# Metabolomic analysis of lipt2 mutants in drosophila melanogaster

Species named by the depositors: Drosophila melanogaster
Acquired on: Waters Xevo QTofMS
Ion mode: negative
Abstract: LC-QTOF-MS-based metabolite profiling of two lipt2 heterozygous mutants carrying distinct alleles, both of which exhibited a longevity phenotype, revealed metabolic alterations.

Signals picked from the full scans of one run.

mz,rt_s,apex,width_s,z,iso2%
143.109,824,5.3e1,6,-,-
142.976,826,2.9e1,14,-,-
193.087,829,2.2e3,4,1,-
329.228,829,2.0e1,6,-,-
211.133,832,5.2e1,4,-,-
223.029,833,6.4e1,4,-,-
293.118,833,3.0e1,6,-,-
239.061,834,1.9e2,3,1,-
59.014,836,2.4e2,356,-,-
119.035,836,5.1e1,73,1,-
297.048,836,2.5e1,3,-,-
397.309,836,3.1e2,6,1,-
383.293,837,3.5e2,5,1,4
373.264,837,2.7e2,5,1,33
342.197,837,2.6e1,4,-,-
300.184,838,1.1e2,4,-,-
293.178,838,1.0e2,4,-,-
89.024,840,2.4e1,20,-,-
128.956,840,1.8e1,8,-,-
318.982,841,2.5e1,4,-,-
142.021,844,2.7e1,10,-,-
501.064,845,3.2e1,5,-,-
241.181,846,1.9e1,5,-,-
213.150,847,3.5e2,4,1,-
329.235,847,5.8e1,4,-,-
157.122,847,2.7e2,6,-,-
334.214,847,7.8e1,4,-,-
142.976,847,1.9e1,11,-,-
157.123,848,1.8e2,4,-,-
326.198,849,1.1e2,4,-,-
324.186,850,3.2e1,4,-,-
459.203,850,2.2e2,4,1,-
565.083,850,3.3e1,9,-,-
473.220,851,5.1e2,4,1,-
277.146,851,1.4e2,4,-,-
575.117,851,2.7e1,6,1,-
372.247,852,2.6e1,4,-,-
430.322,852,1.9e1,4,-,-
182.989,853,4.2e1,43,-,-
347.189,854,3.8e1,5,-,-
352.213,854,1.9e2,4,-,-
311.222,854,2.6e1,5,-,-
328.213,855,5.7e3,4,1,-
657.438,855,9.0e2,3,1,-
462.962,855,1.6e2,3,-,-
643.422,855,9.4e1,2,-,-
314.199,856,5.4e2,4,1,-
418.977,856,8.3e1,3,-,-
396.207,856,5.6e1,4,-,-
183.139,857,4.3e1,4,-,-
171.140,857,2.3e2,5,1,-
387.281,857,3.4e1,5,-,-
423.159,857,2.6e1,3,-,-
128.956,857,1.9e1,3,-,-
361.204,858,1.9e2,2,-,-
313.081,858,1.1e2,4,-,-
420.289,858,5.5e1,3,-,-
397.314,859,4.1e1,8,1,-
397.308,859,3.2e1,10,1,-
233.162,859,3.2e1,4,-,-
354.230,860,2.4e3,4,1,-
342.231,860,1.3e2,5,1,-
341.219,861,7.7e1,2,-,-
269.213,861,3.5e1,6,-,-
362.248,862,1.8e2,4,-,-
315.255,862,1.6e2,3,-,-
185.154,864,4.5e1,5,-,-
356.244,865,4.9e3,6,-,-
357.252,865,1.2e3,3,-,-
713.495,865,6.0e2,2,-,-
197.154,865,2.3e1,5,-,-
699.482,866,4.7e2,2,-,-
456.172,866,2.3e2,3,1,-
296.234,866,2.6e1,6,-,-
342.228,866,2.8e3,3,1,4
686.469,866,5.4e1,3,-,-
297.244,867,1.1e3,3,-,-
431.304,867,8.0e1,4,-,-
335.217,867,3.6e1,5,-,-
134.893,867,2.6e1,11,-,-
334.221,867,1.8e1,4,-,-
382.260,868,1.3e3,3,-,-
333.224,868,8.1e1,6,-,-
482.191,868,6.1e1,4,-,-
765.529,868,3.6e1,6,-,-
368.246,868,2.2e2,5,-,-
569.275,868,1.4e2,4,1,-
131.947,868,6.0e1,5,-,-
132.943,868,2.0e1,5,-,-
370.265,869,9.1e1,5,-,-
199.169,870,3.1e3,3,-,-
200.176,870,4.6e2,4,-,-
205.161,870,3.3e2,2,-,-
397.232,870,8.1e1,4,-,-
267.160,870,3.7e1,4,-,-
128.952,870,3.6e1,15,-,-
98.937,870,2.2e1,6,-,-
408.276,871,3.8e3,3,-,-
508.204,871,3.9e2,3,-,-
817.565,871,3.3e2,3,1,-
441.256,871,7.8e1,2,-,-
490.282,871,3.8e1,3,-,-
595.295,871,2.9e2,5,1,-
325.186,872,1.5e2,4,-,-
213.188,872,5.3e1,7,-,-
449.306,873,5.3e2,3,-,-
473.351,873,4.1e2,3,-,-
451.304,873,1.9e2,3,-,-
545.283,873,9.2e1,3,-,-
460.338,873,9.0e1,3,-,-
384.277,873,1.4e3,4,1,-
225.187,873,3.2e2,3,-,-
484.202,873,4.2e1,4,-,-
370.257,873,2.4e1,4,-,-
297.247,874,1.4e2,5,1,-
795.579,874,3.8e1,4,-,-
410.292,875,2.0e3,3,1,6
510.219,875,1.5e2,3,-,-
230.869,875,3.2e1,9,-,-
328.215,875,1.8e1,6,-,-
305.216,875,6.5e1,5,-,-
339.201,875,6.4e1,5,1,-
571.293,875,4.7e1,4,-,-
552.341,875,4.3e1,6,-,-
396.287,875,2.6e1,3,-,-
597.309,876,1.5e2,4,-,-
522.286,877,5.5e1,5,-,-
182.990,877,2.4e1,20,-,-
219.175,877,1.7e1,4,-,-
248.974,878,3.2e1,14,-,-
239.206,878,2.9e1,3,-,-
277.221,878,3.2e2,4,1,-
564.340,878,1.8e1,4,-,-
227.202,879,1.5e3,3,1,-
476.285,879,2.3e2,5,1,-
623.343,879,4.3e1,3,-,-
578.348,879,2.5e1,6,-,-
412.309,880,2.3e2,3,-,-
142.024,880,2.0e1,6,-,-
253.218,880,1.3e3,4,1,-
307.230,881,4.2e2,3,-,-
377.278,881,2.6e1,7,-,-
241.218,882,2.5e2,4,1,-
356.246,882,1.9e1,4,-,-
452.281,882,5.4e2,4,1,-
559.478,882,1.9e2,2,-,-
347.225,882,1.0e2,4,-,-
580.364,882,2.0e1,4,-,-
279.233,883,4.8e3,3,1,-
281.245,883,1.6e2,4,-,-
325.238,883,7.5e1,3,-,-
403.277,883,4.1e1,5,-,-
478.294,884,2.7e2,4,-,-
479.304,884,7.0e1,5,-,-
267.234,884,5.8e1,4,-,-
611.352,884,2.7e1,4,-,-
342.235,884,1.8e1,5,-,-
391.291,885,6.2e1,8,-,-
255.234,886,1.1e4,3,1,2
511.475,886,5.4e2,3,-,-
101.935,886,1.6e2,8,-,-
533.456,886,9.3e1,3,-,-
337.237,886,7.1e1,3,-,-
132.944,886,5.8e1,7,-,-
134.894,886,1.8e1,4,-,-
537.488,887,2.4e2,3,-,-
128.950,887,7.6e1,18,-,-
559.473,887,4.7e1,2,-,-
449.300,887,1.7e1,6,-,-
281.249,887,3.3e3,3,1,-
637.558,887,1.8e1,4,-,-
663.386,888,3.2e1,3,-,-
269.250,889,3.6e2,4,1,-
415.309,889,6.8e1,4,-,-
391.285,889,8.8e1,7,-,-
653.397,890,1.0e2,4,-,-
248.978,890,4.1e1,10,-,-
480.313,890,3.2e1,4,-,-
679.413,892,5.3e1,3,-,-
201.862,892,1.8e1,6,-,-
100.934,892,1.4e3,4,-,-
568.544,892,3.4e2,4,-,-
329.271,892,2.8e2,4,-,-
351.255,892,1.4e2,4,-,-
615.542,892,7.3e1,3,-,-
102.933,892,6.2e1,9,-,-
283.266,893,1.3e4,3,1,-
98.940,893,9.2e1,4,-,-
591.289,893,7.1e1,3,1,-
230.872,893,6.4e1,6,-,-
495.305,893,5.7e1,6,-,-
309.280,894,9.7e1,5,-,-
801.544,895,8.3e2,3,1,-
787.525,895,5.1e2,3,-,-
459.332,895,5.0e2,3,1,-
460.335,895,1.9e2,7,-,-
505.338,895,1.2e2,4,1,8
873.474,895,1.1e2,4,1,-
519.351,895,8.5e1,6,1,-
789.533,895,7.6e1,3,-,-
256.234,895,5.4e1,5,-,-
522.331,895,1.7e1,5,-,-
539.436,896,1.2e2,2,-,-
519.343,896,4.2e1,6,-,-
778.474,896,3.2e2,3,1,-
555.335,897,1.9e1,2,-,-
311.296,899,2.2e2,4,-,-
855.510,899,1.3e2,3,1,-
780.492,900,3.3e2,3,1,-
805.513,900,3.0e2,5,-,-
803.557,901,5.5e2,4,1,-
789.542,901,4.6e2,3,1,16
875.493,901,1.6e2,4,1,-
731.469,901,2.5e1,2,-,-
718.482,901,7.2e1,4,-,-
831.510,902,2.8e2,4,1,19
459.330,902,9.0e1,4,1,-
756.485,902,6.0e1,4,1,-
128.947,902,4.6e1,6,-,-
136.892,902,3.4e1,6,-,-
844.417,903,2.9e1,3,-,-
857.527,903,3.0e2,4,1,19
134.895,903,6.8e1,11,-,-
769.509,904,3.4e2,3,1,16
782.505,904,2.3e2,3,1,13
202.857,905,2.3e1,9,-,-
591.283,906,2.2e2,4,1,18
807.509,906,1.8e2,3,1,-
479.349,906,2.1e1,4,-,-
719.495,906,2.0e2,2,-,-
833.526,907,3.3e2,4,1,-
758.504,907,1.8e2,3,1,-
845.436,908,1.6e2,4,1,-
198.863,908,3.4e1,12,-,-
200.859,909,3.4e2,12,-,-
230.870,909,3.0e2,12,1,-
161.913,909,9.8e1,11,-,-
119.034,909,3.5e1,17,-,-
745.509,910,7.8e2,4,1,14
859.542,910,2.9e2,4,-,-
771.526,910,1.0e3,4,1,14
784.520,910,2.1e2,4,1,-
128.949,910,9.7e1,5,-,-
365.344,910,5.2e1,2,-,-
61.987,910,2.9e1,4,-,-
449.321,910,2.0e1,4,-,-
100.933,911,1.9e3,4,1,4
130.943,911,1.6e3,4,1,5
459.330,911,2.8e2,3,1,-
465.368,911,1.4e2,6,-,-
98.939,911,1.0e2,4,-,-
199.170,911,7.5e1,4,-,-
505.338,911,5.3e1,3,-,-
89.024,911,5.3e1,6,-,-
700.479,911,2.9e1,5,1,-
506.335,911,2.0e1,6,-,-
142.023,912,2.6e1,11,-,-
284.270,914,4.1e1,10,-,-
721.508,914,2.0e1,5,-,-
835.548,915,5.8e1,4,-,-
541.413,915,4.7e1,4,-,-
527.405,915,3.3e1,4,-,-
748.524,915,5.0e1,4,-,-
761.524,915,2.5e1,4,-,-
460.340,915,1.6e1,8,-,-
279.233,916,6.8e1,8,-,-
861.563,916,4.8e1,4,1,-
99.008,916,1.9e1,20,-,-
505.344,916,1.6e1,6,-,-
786.531,917,2.0e2,6,1,-
479.364,917,5.5e1,4,-,-
772.507,917,2.4e1,7,-,-
808.511,917,2.1e1,6,-,-
773.520,918,2.1e1,6,-,-
684.472,918,2.1e1,6,-,-
281.248,919,3.1e1,15,1,-
199.172,920,4.3e1,18,-,-
367.355,920,2.0e1,4,-,-
567.433,920,1.8e1,4,-,-
812.550,920,3.7e1,4,-,-
507.355,921,7.2e1,4,1,20
279.233,921,4.7e1,24,-,-
723.504,921,2.2e1,3,-,-
128.006,921,1.8e1,12,-,-
762.530,922,1.4e2,5,1,-
748.517,922,1.2e2,4,1,-
660.465,922,1.1e2,4,-,-
825.554,922,2.1e1,4,-,-
736.495,923,1.4e2,3,1,-
119.034,923,3.3e1,19,-,-
838.561,923,3.1e1,4,1,-
824.546,923,2.5e1,6,-,-
521.383,924,1.8e1,5,-,-
686.480,924,4.2e2,4,1,9
788.549,924,2.7e2,6,1,18
774.532,924,2.4e2,4,-,-
776.541,926,4.1e1,6,1,-
870.554,926,2.4e1,3,-,-
856.531,926,2.2e1,4,-,-
459.323,927,2.5e1,5,-,-
816.564,928,4.3e1,6,-,-
712.495,929,7.4e2,4,1,11
814.566,929,2.8e2,5,-,-
800.551,929,2.3e2,4,1,12
780.465,929,3.2e1,5,-,-
256.238,929,1.9e1,5,-,-
738.513,933,1.0e3,4,1,16
840.582,933,2.7e2,5,1,-
826.567,933,2.1e2,4,1,-
894.563,933,2.1e1,4,-,-
199.169,934,2.9e1,11,-,-
281.248,934,1.9e1,8,-,-
523.440,935,3.3e2,3,1,-
100.934,936,2.4e2,4,1,-
130.943,936,1.9e2,4,-,-
509.424,936,1.5e2,4,1,-
507.406,936,6.1e1,3,-,-
685.535,936,1.8e1,6,-,-
128.003,936,1.7e1,8,-,-
756.488,937,2.4e1,4,-,-
91.003,937,2.1e1,9,-,-
688.496,938,3.6e2,4,1,-
776.548,938,1.8e2,4,1,9
790.565,938,1.6e2,4,1,14
142.021,938,2.2e1,8,-,-
571.458,940,5.5e1,4,-,-
557.448,940,5.0e1,4,-,-
284.269,940,2.1e1,6,-,-
714.512,941,5.7e2,6,1,13
816.580,942,2.3e2,5,1,15
802.562,942,2.0e2,5,-,-
803.576,942,7.5e1,4,1,-
583.466,942,5.1e1,7,-,-
597.479,943,6.1e1,3,1,-
281.249,943,2.1e1,6,-,-
740.528,945,8.5e2,4,1,12
842.597,945,1.2e2,4,1,-
808.516,945,3.6e1,7,-,-
828.586,945,8.7e1,6,-,-
609.475,945,2.2e1,5,1,-
223.022,948,1.7e1,8,-,-
256.236,949,2.4e1,6,-,-
635.499,950,2.4e1,2,-,-
199.168,950,4.3e1,10,-,-
284.268,951,3.5e1,12,-,-
698.524,951,3.1e1,7,-,-
248.961,951,2.5e1,10,-,-
669.522,951,1.9e1,6,-,-
262.981,951,1.8e1,9,-,-
256.239,952,2.5e1,7,-,-
635.491,952,1.6e1,3,-,-
197.005,952,1.6e1,8,-,-
199.173,953,3.9e1,30,1,-
101.935,953,2.7e1,11,-,-
131.945,954,3.3e1,3,-,-
716.531,957,1.5e2,5,1,-
819.596,957,4.2e1,5,-,-
119.035,957,3.1e1,44,-,-
804.582,957,5.5e1,6,1,-
784.506,957,2.5e1,6,-,-
119.035,958,3.1e1,44,-,-
742.544,959,1.9e2,4,1,-
830.595,959,3.1e1,6,-,-
810.543,959,1.9e1,5,-,-
810.526,960,2.8e1,5,-,-
128.004,962,2.5e1,28,-,-
844.602,962,2.2e1,5,-,-
711.551,962,3.2e1,6,-,-
683.537,962,2.6e1,4,-,-
625.511,963,3.9e1,3,1,-
459.333,963,3.8e1,22,-,-
726.553,963,2.4e1,6,-,-
683.550,963,2.2e1,7,-,-
281.248,964,3.7e1,13,-,-
711.540,964,3.0e1,10,-,-
223.017,964,1.7e1,20,-,-
142.019,965,4.1e1,10,-,-
128.947,966,2.2e1,13,-,-
284.266,966,4.4e1,4,-,-
248.964,967,2.8e1,9,-,-
209.005,967,2.0e1,17,-,-
651.535,969,2.9e1,4,1,-
637.520,969,2.9e1,8,-,-
142.022,969,3.0e1,14,-,-
256.240,969,2.9e1,17,-,-
91.004,970,1.9e1,25,-,-
113.988,970,1.7e1,6,-,-
316.961,970,1.7e1,6,-,-
194.989,971,2.0e1,7,-,-
281.246,976,3.9e1,9,-,-
256.235,977,4.5e1,5,-,-
180.973,977,1.9e1,37,-,-
279.234,978,6.7e1,17,-,-
728.566,980,3.0e1,7,-,-
131.943,980,2.6e1,15,-,-
256.237,983,3.2e1,4,-,-
284.267,983,4.4e1,8,-,-
89.026,984,3.1e1,15,-,-
89.022,985,3.0e1,15,-,-
142.020,986,3.5e1,16,-,-
